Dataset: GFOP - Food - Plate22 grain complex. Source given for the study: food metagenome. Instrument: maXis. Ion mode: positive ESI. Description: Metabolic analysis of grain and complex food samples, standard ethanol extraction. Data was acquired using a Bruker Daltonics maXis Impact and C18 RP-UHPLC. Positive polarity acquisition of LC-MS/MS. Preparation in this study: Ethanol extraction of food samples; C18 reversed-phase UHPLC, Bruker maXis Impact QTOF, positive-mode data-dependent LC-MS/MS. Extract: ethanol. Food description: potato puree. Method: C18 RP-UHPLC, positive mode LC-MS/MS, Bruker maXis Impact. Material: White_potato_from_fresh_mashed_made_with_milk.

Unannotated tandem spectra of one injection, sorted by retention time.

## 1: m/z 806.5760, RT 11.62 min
strong (>30%): 806.577 747.501 623.508 146.982
medium (5-30%): 803.561 803.227 802.894 750.518 749.518 748.506 626.524 625.520 624.514 604.547 603.541 602.532 601.527 467.261 86.098
weak (<5%): 803.897 265.256 164.994

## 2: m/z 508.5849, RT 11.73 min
strong (>30%): 508.582
weak (<5%): 284.298 270.319 257.268 256.306 256.267

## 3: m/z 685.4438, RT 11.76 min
strong (>30%): 685.443
weak (<5%): 685.612

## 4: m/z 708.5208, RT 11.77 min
strong (>30%): 664.463 663.460 608.401 607.397 552.337 551.334 495.272
medium (5-30%): 665.473 609.396 553.340 496.275 439.210
weak (<5%): 706.135 705.522 705.477 610.389 552.247 497.279 495.167 440.211 383.139

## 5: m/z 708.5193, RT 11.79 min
strong (>30%): 664.461 663.461 608.402 607.397 552.339 551.335 495.272
medium (5-30%): 665.466 609.405 553.343 496.276 439.210
weak (<5%): 705.807 705.470 497.279 440.213

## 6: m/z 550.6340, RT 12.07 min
strong (>30%): 550.634
weak (<5%): 548.578

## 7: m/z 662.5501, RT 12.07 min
strong (>30%): 662.548 461.365 439.385
medium (5-30%): 462.365 440.386 411.351 183.177 81.071

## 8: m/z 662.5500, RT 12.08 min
strong (>30%): 662.547 439.384
medium (5-30%): 660.604 467.416 462.370 461.363 440.383 411.355 183.173 155.141 95.085

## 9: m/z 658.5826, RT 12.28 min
strong (>30%): 376.324
medium (5-30%): 383.319 377.325 138.055
weak (<5%): 655.558 523.468 411.342 405.293 378.330 375.341 359.307 355.291 126.059 121.056

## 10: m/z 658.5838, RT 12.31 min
strong (>30%): 376.324
medium (5-30%): 383.320 378.337 377.327 138.056 126.055 121.051
weak (<5%): 658.593 375.339

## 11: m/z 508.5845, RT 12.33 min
strong (>30%): 508.584
medium (5-30%): 506.536
weak (<5%): 282.277

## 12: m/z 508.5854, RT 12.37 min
strong (>30%): 508.586
medium (5-30%): 506.535
weak (<5%): 464.522
